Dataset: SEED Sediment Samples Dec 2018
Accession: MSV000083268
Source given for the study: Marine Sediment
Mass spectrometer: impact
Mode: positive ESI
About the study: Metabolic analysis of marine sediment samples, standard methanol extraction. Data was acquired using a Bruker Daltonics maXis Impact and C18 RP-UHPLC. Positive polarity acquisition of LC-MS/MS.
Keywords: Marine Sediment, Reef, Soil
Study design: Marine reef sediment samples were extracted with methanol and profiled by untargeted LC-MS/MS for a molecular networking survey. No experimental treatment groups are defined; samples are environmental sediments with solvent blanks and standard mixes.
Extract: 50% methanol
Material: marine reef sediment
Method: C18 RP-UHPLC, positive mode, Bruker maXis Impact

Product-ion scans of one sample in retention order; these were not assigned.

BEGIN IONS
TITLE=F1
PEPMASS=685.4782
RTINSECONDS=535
216.9193 1
226.9490 1
685.4792 100
END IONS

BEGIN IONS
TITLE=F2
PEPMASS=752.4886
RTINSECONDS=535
158.9612 5
172.9778 2
200.9499 6
216.9189 7
218.9166 6
226.9480 12
307.2617 2
685.4845 7
686.4590 4
686.9341 3
710.1066 3
710.4336 4
749.4522 4
749.5179 2
749.7828 6
750.1276 4
750.4716 6
750.9834 2
752.4894 100
END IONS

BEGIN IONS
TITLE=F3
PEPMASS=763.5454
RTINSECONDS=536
90.9749 1
158.9619 1
200.9476 1
216.9174 1
226.9486 4
352.8893 1
730.4789 3
730.9786 3
731.4827 1
739.4645 1
739.7827 1
740.1292 1
763.5458 100
END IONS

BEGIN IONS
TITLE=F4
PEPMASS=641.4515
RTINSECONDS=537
158.9621 1
184.8851 1
200.9503 1
283.2573 2
301.0004 1
307.2562 2
308.2685 1
311.2874 3
336.9233 1
637.8914 1
639.3923 1
639.6008 1
641.4536 100
END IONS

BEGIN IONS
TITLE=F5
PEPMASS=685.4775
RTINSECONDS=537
158.9566 6
159.9607 5
174.9455 6
200.9485 5
216.9182 11
226.9507 16
307.2578 11
648.8901 6
666.7463 6
682.4298 5
683.4166 17
683.4674 6
685.4771 100
END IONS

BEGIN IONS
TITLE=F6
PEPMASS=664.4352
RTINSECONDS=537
200.9481 10
226.9474 6
252.8770 2
307.2592 4
336.9268 3
598.3843 4
598.8922 4
641.7268 2
642.0727 3
648.6376 3
661.3997 2
662.4192 6
662.9185 3
664.4357 100
END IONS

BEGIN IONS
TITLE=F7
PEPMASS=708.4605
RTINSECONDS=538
158.9595 2
174.9502 2
184.8868 2
200.9490 4
216.9213 2
226.9474 3
307.2614 3
336.9214 3
370.8840 2
378.9079 1
666.7562 1
705.4358 2
705.9296 2
706.4372 2
708.4609 100
END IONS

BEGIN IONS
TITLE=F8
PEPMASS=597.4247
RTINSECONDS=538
200.9491 15
226.9481 7
311.2901 3
312.3205 2
597.4271 100
END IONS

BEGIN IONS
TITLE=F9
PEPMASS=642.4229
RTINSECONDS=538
200.9485 19
242.8433 5
283.2546 11
284.2650 5
310.9229 5
311.2884 6
320.8553 6
574.3475 5
576.8698 8
639.3958 12
639.5957 4
639.8980 6
640.3908 10
640.9049 7
642.4213 100
END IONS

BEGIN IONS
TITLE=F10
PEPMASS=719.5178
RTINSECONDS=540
133.0852 3
140.0649 2
158.9617 3
174.9479 2
200.9501 6
226.9476 5
252.8744 2
307.2589 1
310.8297 2
310.9242 3
320.8540 1
378.8140 2
378.9114 5
388.8478 2
686.4498 10
686.9451 7
687.4497 4
687.9592 1
695.4235 5
695.7598 9
716.4324 2
717.4922 3
719.5190 100
END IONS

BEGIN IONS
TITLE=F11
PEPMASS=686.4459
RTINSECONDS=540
158.9615 4
200.9509 2
216.9200 5
218.9116 3
226.9450 5
227.1933 2
280.8897 3
307.2566 4
683.4141 4
683.9344 4
684.4301 4
684.9436 4
686.4480 100
END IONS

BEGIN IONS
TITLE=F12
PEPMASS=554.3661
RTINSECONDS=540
158.9600 5
184.8835 4
216.9178 3
226.9479 9
551.6230 2
552.3475 100
552.8503 41
554.3630 43
END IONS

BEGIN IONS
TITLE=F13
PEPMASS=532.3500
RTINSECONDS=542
158.9604 10
184.8864 5
190.9172 6
200.9463 28
226.9475 6
256.2599 12
530.2097 4
530.3336 100
530.4091 5
530.8357 67
532.3508 66
END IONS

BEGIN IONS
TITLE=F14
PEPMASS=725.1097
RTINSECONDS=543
158.9595 2
184.8876 2
200.9480 6
226.9494 4
307.2563 2
456.8329 2
497.3412 3
625.3577 8
625.6934 9
626.0247 7
626.3648 3
680.7468 6
681.0958 5
681.4180 3
685.4202 2
721.4642 2
722.4511 2
723.4798 2
725.1075 100
END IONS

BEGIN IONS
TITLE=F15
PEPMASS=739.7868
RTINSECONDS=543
90.9738 4
158.9598 3
200.9468 14
216.9167 2
226.9460 3
307.2600 3
336.9199 6
404.9088 2
413.2597 2
453.3175 2
497.3409 5
541.3726 2
596.0023 2
640.0303 4
640.3638 3
640.7040 2
675.5073 6
676.5152 3
681.4141 2
695.4232 7
695.7581 11
696.0979 7
696.4292 6
708.4493 2
724.7756 2
725.0953 3
737.4759 4
739.7861 100
END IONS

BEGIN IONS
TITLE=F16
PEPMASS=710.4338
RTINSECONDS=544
90.9756 2
133.0800 1
158.9666 2
184.8797 2
200.9451 4
226.9463 3
307.2594 2
326.9012 2
370.8787 2
378.8067 1
453.3185 1
497.3422 1
610.6852 9
611.0200 9
611.3515 4
611.6895 2
612.0231 2
666.0707 4
666.7335 2
675.9258 2
676.4269 3
676.9233 1
687.4151 1
706.9427 3
707.4445 10
707.9363 3
708.4586 19
710.4347 100
END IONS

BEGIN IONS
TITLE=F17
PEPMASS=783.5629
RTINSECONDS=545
301.1340 4
393.2910 100
394.2931 25
395.2962 4
413.2585 59
414.2611 13
415.2669 3
END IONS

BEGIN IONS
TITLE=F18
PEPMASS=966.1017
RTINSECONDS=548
158.9581 4
200.9470 3
216.9167 4
226.9456 12
307.2572 4
352.9052 2
420.8846 2
488.8813 4
494.8151 1
556.8611 5
624.8461 2
816.4924 4
878.0657 2
899.5611 13
900.0632 12
900.5693 8
901.0731 6
905.6006 2
906.6189 2
963.6238 2
966.1044 100
END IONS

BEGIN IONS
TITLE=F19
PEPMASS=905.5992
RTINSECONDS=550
158.9609 3
200.9453 2
226.9451 8
294.9331 1
307.2562 1
336.9223 2
362.9107 1
430.8999 3
566.7939 1
833.5250 1
834.0148 2
834.5273 3
840.5399 1
841.0347 1
877.5491 12
878.0532 7
878.5546 2
901.5729 3
902.0634 2
902.5607 1
903.5474 1
905.5993 100
END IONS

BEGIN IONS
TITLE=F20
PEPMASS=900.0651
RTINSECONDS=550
158.9596 2
200.9472 2
216.9188 1
218.9154 1
226.9460 8
307.2593 3
352.9060 3
362.9164 3
394.8669 1
420.8733 2
488.8766 1
560.4960 1
562.8041 1
750.4402 8
750.9385 4
751.4379 2
833.5176 3
834.0320 4
834.5342 1
862.5440 2
863.0463 2
863.5726 2
877.1887 1
897.5591 1
900.0641 100
END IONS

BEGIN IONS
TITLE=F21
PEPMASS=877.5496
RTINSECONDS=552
90.9739 3
158.9582 11
200.9475 10
216.9141 4
226.9463 14
336.9190 10
352.8902 3
378.9091 2
436.8609 2
472.8936 5
608.7875 2
728.4211 5
728.9233 3
809.1494 2
811.5174 5
812.0192 4
812.5208 4
840.5211 5
841.0276 8
841.5289 8
842.0304 2
875.5222 2
877.5477 100
END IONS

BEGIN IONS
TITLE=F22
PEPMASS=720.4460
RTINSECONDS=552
90.9723 1
174.9477 3
200.9459 3
216.9096 1
226.9454 2
227.1940 3
242.8456 1
242.9336 2
252.8726 2
310.8329 1
310.9174 3
320.8539 2
378.9039 2
683.4119 1
685.4484 1
686.4457 2
686.9406 1
700.4351 1
717.4921 1
718.4424 1
718.7667 30
720.4483 100
END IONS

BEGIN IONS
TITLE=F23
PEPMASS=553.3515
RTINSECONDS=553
80.9424 4
158.9583 4
200.9462 7
216.9182 8
226.9431 15
550.6196 32
551.6187 12
553.3522 100
END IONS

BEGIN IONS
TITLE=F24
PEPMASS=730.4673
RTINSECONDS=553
90.9734 7
158.9607 12
184.8860 4
200.9461 24
216.9180 4
226.9435 13
242.9389 3
252.8709 8
320.8569 7
388.8401 9
394.8725 5
686.4188 4
698.4338 23
698.9380 14
699.4486 10
704.0868 14
704.4257 19
704.7584 33
705.0977 12
728.4773 7
728.9437 3
730.4689 100
END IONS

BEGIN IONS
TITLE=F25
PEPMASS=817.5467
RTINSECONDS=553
216.9170 1
226.9453 1
817.5473 100
END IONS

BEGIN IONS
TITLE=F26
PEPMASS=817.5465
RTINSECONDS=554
90.9728 1
128.9503 1
133.0785 1
158.9581 2
174.9505 1
200.9465 2
216.9168 3
226.9461 5
310.9241 1
352.8950 1
378.9028 1
410.8513 1
698.4381 1
748.1151 1
748.4536 1
748.7816 1
752.4781 1
789.5009 1
814.0115 1
814.5220 1
815.4876 1
817.5462 100
END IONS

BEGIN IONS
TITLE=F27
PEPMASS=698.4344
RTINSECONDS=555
90.9731 1
158.9578 2
200.9441 1
218.9113 1
226.9455 5
227.1937 3
228.1998 1
307.2565 1
362.8491 1
362.9183 1
661.4068 1
664.4441 1
664.9269 1
674.6376 1
674.7422 1
675.0782 2
675.4089 1
675.7428 1
698.4352 100
END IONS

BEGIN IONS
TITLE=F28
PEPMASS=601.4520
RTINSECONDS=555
90.9742 8
158.9598 12
190.9196 10
200.9466 76
201.9489 5
226.9455 8
326.8843 8
394.8759 5
598.0491 10
598.3906 55
598.7111 6
598.8934 45
599.3977 27
599.8951 11
601.4521 100
END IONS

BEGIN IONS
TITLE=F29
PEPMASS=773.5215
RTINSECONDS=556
158.9584 1
200.9455 1
226.9449 2
748.4541 1
773.5217 100
END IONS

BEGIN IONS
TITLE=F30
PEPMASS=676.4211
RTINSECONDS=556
200.9457 6
226.9444 1
227.1958 3
336.9173 1
404.9026 1
639.3932 1
642.4185 1
656.0653 1
674.7386 7
676.4210 100
END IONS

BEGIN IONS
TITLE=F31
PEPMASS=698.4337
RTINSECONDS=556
158.9611 14
200.9489 10
218.9111 5
226.9455 45
227.1954 6
232.9032 4
354.8890 4
362.8426 6
362.9123 5
664.4289 4
664.9315 4
674.7381 29
675.0798 33
675.4131 20
675.7422 4
695.4178 6
698.4301 100
END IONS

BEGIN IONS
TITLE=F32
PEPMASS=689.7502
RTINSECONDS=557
158.9592 16
200.9450 8
216.9182 23
218.9121 8
226.9459 40
280.8831 7
308.2620 5
352.8865 11
654.4085 100
654.9122 67
655.4162 27
655.9075 5
670.7460 9
686.4418 48
686.9395 73
687.4394 33
687.9377 9
689.7461 64
END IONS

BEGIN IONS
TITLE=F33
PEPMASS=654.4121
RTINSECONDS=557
158.9592 1
227.1957 3
654.4125 100
END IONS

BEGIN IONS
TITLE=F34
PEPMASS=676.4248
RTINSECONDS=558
64.9771 1
158.9590 3
200.9472 35
216.9177 2
226.9485 4
227.1939 3
336.9189 10
472.8948 1
642.9168 1
656.0709 4
656.4126 3
674.7460 19
676.4232 100
END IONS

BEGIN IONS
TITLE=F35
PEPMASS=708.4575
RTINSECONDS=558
158.9591 6
184.8811 4
199.1644 16
200.9467 11
216.9217 5
226.9471 10
227.1952 22
232.9070 5
252.8696 4
310.8283 4
336.9199 9
660.0641 9
660.3900 5
660.7224 4
676.4238 6
676.9185 4
689.4217 19
689.7565 12
690.0875 8
690.4263 9
704.7596 9
705.1003 12
705.4357 8
705.9304 4
708.4582 100
END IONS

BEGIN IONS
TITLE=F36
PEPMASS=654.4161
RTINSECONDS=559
158.9613 1
174.9493 1
184.8856 1
200.9462 1
216.9191 1
226.9489 2
227.1961 3
617.3763 1
630.7227 1
654.4150 100
END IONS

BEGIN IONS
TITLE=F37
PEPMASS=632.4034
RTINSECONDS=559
158.9607 1
226.9478 1
227.1971 2
612.0471 1
612.3755 1
632.4030 100
END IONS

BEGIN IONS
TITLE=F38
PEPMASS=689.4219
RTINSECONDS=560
158.9624 4
200.9474 9
216.9187 16
226.9483 23
352.8902 3
620.4118 3
632.9030 6
645.4039 3
654.4138 15
654.9159 14
655.4329 8
685.4794 10
686.4789 100
686.9501 26
687.4835 22
689.4199 18
END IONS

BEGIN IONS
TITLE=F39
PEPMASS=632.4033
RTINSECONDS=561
158.9636 1
226.9472 2
227.1974 2
612.0455 1
612.3851 1
632.4030 100
END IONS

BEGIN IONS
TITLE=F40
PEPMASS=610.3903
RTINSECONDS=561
200.9487 2
227.1971 2
610.3900 100
END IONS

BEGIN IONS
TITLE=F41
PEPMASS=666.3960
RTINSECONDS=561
158.9611 8
184.8868 4
199.1645 10
200.9492 25
226.9482 19
227.1965 8
258.9078 4
311.2856 7
326.8965 3
341.0121 6
346.7802 4
359.0200 5
439.2209 3
597.7051 4
632.4026 100
632.9055 63
633.4041 34
633.8984 7
645.4027 10
645.7283 7
646.0637 7
663.4174 20
664.4362 46
END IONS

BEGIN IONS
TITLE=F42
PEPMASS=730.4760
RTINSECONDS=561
90.9763 3
158.9594 4
200.9460 10
226.9483 7
252.8731 3
264.9213 2
320.8582 8
336.9185 3
362.9250 3
388.8470 7
456.8342 3
542.1028 3
610.3864 17
610.8917 4
611.3945 3
698.4436 6
698.9337 3
699.4488 3
704.7701 2
727.4797 6
728.4731 3
728.9734 2
730.4737 100
END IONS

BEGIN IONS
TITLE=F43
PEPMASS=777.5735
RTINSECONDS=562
90.9759 3
158.9606 4
174.9459 3
200.9481 18
216.9190 5
226.9498 12
232.9095 5
336.9235 8
368.8745 4
378.9036 5
404.9143 4
436.8683 3
467.0950 2
610.3885 17
610.8856 9
611.3903 3
707.1552 6
708.1541 4
708.4516 9
709.1622 3
774.0026 3
774.5015 55
775.0038 60
775.5413 100
776.0084 9
777.5710 33
END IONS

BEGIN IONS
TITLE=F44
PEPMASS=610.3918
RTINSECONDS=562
200.9489 3
227.1980 2
610.3915 100
END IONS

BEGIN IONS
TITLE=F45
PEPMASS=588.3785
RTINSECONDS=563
227.1970 2
568.0238 1
568.3569 1
588.3785 100
END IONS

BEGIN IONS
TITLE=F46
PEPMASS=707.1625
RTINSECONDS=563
158.9593 10
200.9500 36
216.9198 4
226.9484 13
232.9022 4
234.9062 5
242.8426 7
307.2611 7
336.9095 4
368.7918 4
378.9130 5
588.3810 8
588.8777 9
610.3900 9
610.8898 6
660.4116 4
676.4288 12
676.9226 9
704.4339 4
704.7709 4
705.4431 4
707.1599 100
END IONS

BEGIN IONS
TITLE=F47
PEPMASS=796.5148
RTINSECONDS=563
90.9745 1
158.9610 2
200.9517 2
216.9175 1
226.9468 4
252.8738 1
307.2516 1
308.2585 1
320.8590 3
336.9212 1
352.8940 1
388.8459 1
404.9103 1
456.8309 2
457.8283 1
588.3774 2
588.8765 1
589.3785 1
647.3933 13
647.8945 7
648.3938 4
648.8960 1
774.1306 1
793.1516 1
793.4985 1
794.4930 1
794.5937 1
796.5151 100
END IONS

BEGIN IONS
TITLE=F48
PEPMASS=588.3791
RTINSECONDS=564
227.1982 1
588.3789 100
END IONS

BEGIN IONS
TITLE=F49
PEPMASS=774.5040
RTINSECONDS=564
158.9600 2
200.9497 5
216.9155 1
226.9482 5
300.8938 1
302.8927 1
307.2617 1
310.9182 1
336.9203 1
362.9285 1
368.8820 1
378.9036 1
430.8366 1
430.9102 1
436.8664 1
504.8632 1
588.3810 1
625.3784 12
625.8792 7
626.3815 3
626.8765 1
627.3843 1
645.4002 1
708.9686 1
771.5104 2
772.0106 1
772.5013 1
774.5031 100
END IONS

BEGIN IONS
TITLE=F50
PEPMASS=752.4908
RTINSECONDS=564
158.9623 1
216.9198 2
218.9163 1
226.9489 2
307.2591 1
603.3664 18
603.8680 9
604.3676 4
604.8750 1
752.4901 100
END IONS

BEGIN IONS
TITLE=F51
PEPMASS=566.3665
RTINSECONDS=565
158.9609 1
226.9474 1
227.1973 1
566.3657 100
END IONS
